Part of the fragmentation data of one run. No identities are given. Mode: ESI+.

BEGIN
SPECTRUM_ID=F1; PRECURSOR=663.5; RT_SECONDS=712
mz, rel. int.
159.0, 0.13
227.0, 0.18
362.9, 0.20
383.1, 0.11
430.9, 0.11
439.2, 0.21
440.2, 0.12
495.3, 0.58
496.3, 0.15
551.3, 0.18
607.4, 0.48
608.4, 0.16
661.4, 0.10
663.5, 1.00
END

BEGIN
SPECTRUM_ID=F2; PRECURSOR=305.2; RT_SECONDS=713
mz, rel. int.
235.1, 0.05
238.9, 0.06
303.1, 0.05
303.1, 0.04
303.2, 0.06
305.2, 1.00
305.2, 0.07
END

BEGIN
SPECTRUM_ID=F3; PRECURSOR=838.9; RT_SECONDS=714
mz, rel. int.
159.0, 0.29
173.1, 0.98
174.1, 0.15
176.1, 0.17
227.0, 1.00
266.0, 0.16
362.9, 0.24
430.9, 0.23
566.9, 0.32
634.9, 0.17
682.6, 0.29
702.9, 0.16
770.9, 0.15
838.5, 0.12
END

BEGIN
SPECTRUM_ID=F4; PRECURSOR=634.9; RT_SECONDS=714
mz, rel. int.
159.0, 0.40
160.0, 0.11
224.8, 0.10
227.0, 0.60
261.1, 0.10
299.1, 0.12
362.9, 1.00
363.9, 0.14
430.9, 0.58
431.9, 0.10
498.9, 0.19
569.3, 0.24
598.4, 0.10
598.9, 0.12
END

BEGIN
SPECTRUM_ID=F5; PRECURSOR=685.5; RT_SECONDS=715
mz, rel. int.
683.4, 0.01
685.4, 1.00
END

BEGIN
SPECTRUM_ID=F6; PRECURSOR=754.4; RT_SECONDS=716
mz, rel. int.
94.1, 0.24
227.0, 0.13
280.8, 0.09
424.3, 0.09
621.5, 0.09
685.4, 1.00
686.4, 0.64
687.5, 0.10
688.4, 0.08
691.9, 0.09
709.4, 0.08
752.5, 0.13
754.4, 0.12
754.6, 0.13
END

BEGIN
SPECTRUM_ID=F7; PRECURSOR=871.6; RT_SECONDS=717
mz, rel. int.
227.0, 0.27
362.9, 0.11
430.9, 0.15
498.9, 0.09
533.3, 0.61
534.3, 0.20
566.9, 0.23
592.3, 0.29
593.3, 1.00
594.3, 0.43
867.7, 0.22
868.7, 0.18
869.7, 0.08
871.6, 0.81
END

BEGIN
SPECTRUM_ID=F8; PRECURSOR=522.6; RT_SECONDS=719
mz, rel. int.
226.9, 0.10
252.9, 0.12
270.3, 0.09
283.3, 0.08
299.0, 0.08
301.2, 0.11
388.8, 0.12
453.3, 0.08
455.3, 0.10
456.3, 0.11
478.4, 0.09
520.6, 0.36
521.0, 0.08
522.6, 1.00
END

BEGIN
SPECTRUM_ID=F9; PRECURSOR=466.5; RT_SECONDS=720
mz, rel. int.
130.0, 0.02
159.0, 0.02
226.9, 0.04
242.3, 0.02
266.0, 0.04
452.0, 0.01
463.3, 0.02
463.8, 0.03
464.3, 0.04
464.5, 0.01
464.8, 0.01
466.3, 0.02
466.5, 1.00
466.8, 0.03
END

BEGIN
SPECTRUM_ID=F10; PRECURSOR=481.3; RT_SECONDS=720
mz, rel. int.
182.1, 0.08
226.9, 0.13
236.5, 0.10
240.3, 0.07
278.9, 0.09
350.6, 0.09
353.2, 0.10
412.2, 0.08
441.2, 0.09
441.3, 0.11
478.3, 0.07
479.3, 0.10
479.4, 0.08
481.3, 1.00
END

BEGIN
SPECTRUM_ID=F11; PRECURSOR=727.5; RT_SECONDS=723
mz, rel. int.
130.2, 0.05
226.9, 0.07
413.6, 0.05
430.9, 0.06
588.6, 0.05
592.8, 0.06
641.5, 0.05
685.4, 0.05
685.4, 1.00
686.4, 0.57
687.4, 0.14
727.5, 0.31
727.5, 0.39
727.8, 0.07
END

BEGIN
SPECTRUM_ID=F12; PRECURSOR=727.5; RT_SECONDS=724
mz, rel. int.
217.1, 0.10
262.1, 0.09
298.3, 0.09
512.0, 0.08
588.5, 0.13
657.4, 0.08
685.4, 1.00
686.4, 0.56
688.5, 0.08
725.4, 0.10
727.5, 0.85
727.5, 0.51
727.6, 0.10
727.7, 0.09
END

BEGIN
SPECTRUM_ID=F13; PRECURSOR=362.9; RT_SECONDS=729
mz, rel. int.
122.8, 0.03
159.0, 0.73
160.0, 0.05
180.1, 0.03
227.0, 1.00
228.0, 0.06
229.0, 0.05
282.1, 0.06
360.2, 0.06
361.1, 0.05
361.2, 0.04
361.2, 0.13
362.7, 0.09
363.2, 0.09
END

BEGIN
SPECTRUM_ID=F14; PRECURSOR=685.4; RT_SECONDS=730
mz, rel. int.
159.0, 0.04
215.1, 0.04
226.9, 0.07
362.9, 0.06
430.9, 0.04
446.9, 0.04
496.6, 0.04
621.4, 0.08
681.4, 0.04
682.4, 0.03
683.4, 0.42
683.7, 0.04
685.4, 1.00
685.6, 0.07
END

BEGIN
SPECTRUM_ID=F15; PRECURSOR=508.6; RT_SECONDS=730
mz, rel. int.
216.9, 0.07
227.0, 0.08
240.3, 0.09
254.3, 0.07
297.3, 0.07
373.0, 0.08
374.9, 0.08
425.7, 0.08
440.2, 0.12
505.3, 0.16
506.3, 0.08
506.4, 0.08
508.3, 0.12
508.6, 1.00
END

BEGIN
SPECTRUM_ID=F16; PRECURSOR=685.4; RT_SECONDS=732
mz, rel. int.
185.0, 0.10
226.9, 0.23
234.1, 0.09
254.1, 0.09
257.1, 0.11
265.9, 0.08
352.9, 0.09
362.9, 0.13
430.9, 0.09
440.2, 0.08
537.9, 0.10
683.3, 0.10
683.4, 0.64
685.4, 1.00
END

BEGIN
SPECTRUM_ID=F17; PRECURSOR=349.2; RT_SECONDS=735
mz, rel. int.
51.4, 0.06
122.1, 0.06
136.7, 0.07
160.1, 0.05
176.2, 0.06
183.0, 0.07
245.1, 0.06
307.3, 0.06
330.2, 0.05
347.2, 0.07
349.0, 0.06
349.2, 1.00
END

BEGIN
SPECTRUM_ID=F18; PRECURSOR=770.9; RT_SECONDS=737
mz, rel. int.
159.0, 0.18
227.0, 1.00
362.9, 0.33
364.9, 0.07
430.9, 0.21
440.9, 0.07
498.9, 0.40
499.9, 0.10
566.9, 0.17
567.9, 0.07
702.9, 0.19
705.5, 0.07
767.5, 0.08
770.8, 0.10
END

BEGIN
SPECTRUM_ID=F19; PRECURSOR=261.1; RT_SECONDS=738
mz, rel. int.
54.9, 0.05
109.8, 0.06
133.1, 0.05
181.0, 0.06
191.0, 0.05
215.4, 0.05
224.1, 0.05
239.9, 0.06
246.2, 0.06
259.1, 0.05
259.1, 0.07
259.1, 0.07
259.3, 0.05
261.1, 1.00
END

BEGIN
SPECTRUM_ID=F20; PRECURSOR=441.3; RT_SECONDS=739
mz, rel. int.
104.1, 0.07
110.0, 0.06
213.1, 0.07
228.0, 0.06
236.9, 0.06
346.7, 0.07
371.2, 0.10
438.0, 0.07
438.2, 0.11
438.3, 0.06
438.5, 0.18
439.2, 0.11
439.5, 0.11
441.3, 1.00
END

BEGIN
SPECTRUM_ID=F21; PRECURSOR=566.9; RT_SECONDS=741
mz, rel. int.
159.0, 0.32
184.9, 0.17
227.0, 1.00
266.0, 0.16
294.9, 0.44
328.0, 0.11
362.9, 0.82
363.9, 0.15
430.9, 0.38
431.9, 0.18
510.6, 0.10
522.7, 0.14
566.6, 0.11
566.6, 0.12
END

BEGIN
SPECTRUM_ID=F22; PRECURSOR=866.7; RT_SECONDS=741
mz, rel. int.
159.0, 0.11
174.9, 0.10
227.0, 0.22
362.9, 0.12
430.9, 0.12
533.3, 0.28
566.9, 0.20
567.9, 0.13
592.3, 0.58
593.3, 1.00
634.9, 0.11
702.9, 0.13
864.6, 0.14
866.7, 0.42
END

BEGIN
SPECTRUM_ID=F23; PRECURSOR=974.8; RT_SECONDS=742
mz, rel. int.
150.9, 0.12
159.0, 0.18
227.0, 1.00
362.9, 0.43
430.9, 0.11
498.9, 0.28
566.9, 0.12
634.9, 0.15
702.9, 0.14
704.9, 0.11
770.8, 0.15
774.8, 0.11
838.8, 0.42
906.8, 0.12
END

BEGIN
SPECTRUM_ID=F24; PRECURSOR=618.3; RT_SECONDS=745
mz, rel. int.
227.0, 0.16
315.1, 0.44
316.1, 0.18
317.1, 0.30
333.1, 0.24
335.1, 0.14
521.2, 1.00
522.2, 0.29
523.2, 0.31
564.2, 0.27
577.3, 1.00
578.3, 0.39
579.3, 0.33
580.3, 0.19
END

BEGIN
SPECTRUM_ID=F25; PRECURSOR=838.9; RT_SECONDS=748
mz, rel. int.
154.5, 0.11
159.0, 0.38
227.0, 1.00
294.9, 0.28
362.9, 0.26
430.9, 0.19
498.9, 0.11
566.9, 0.26
634.9, 0.25
635.9, 0.12
702.9, 0.27
703.9, 0.11
770.8, 0.13
771.5, 0.11
END

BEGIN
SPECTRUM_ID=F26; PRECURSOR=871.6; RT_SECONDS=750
mz, rel. int.
227.0, 0.89
362.9, 0.18
533.2, 0.23
534.3, 0.31
566.9, 0.19
568.9, 0.12
592.3, 0.30
593.3, 1.00
594.3, 0.35
595.3, 0.16
634.9, 0.15
702.9, 0.15
869.7, 0.13
871.6, 0.38
END

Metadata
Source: Cyanobacteria
Acquired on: maXis
Preparation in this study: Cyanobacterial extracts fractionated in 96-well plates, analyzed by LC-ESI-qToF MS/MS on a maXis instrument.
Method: LC-ESI-qToF MS/MS, maXis
Dataset: Cyanobacteria
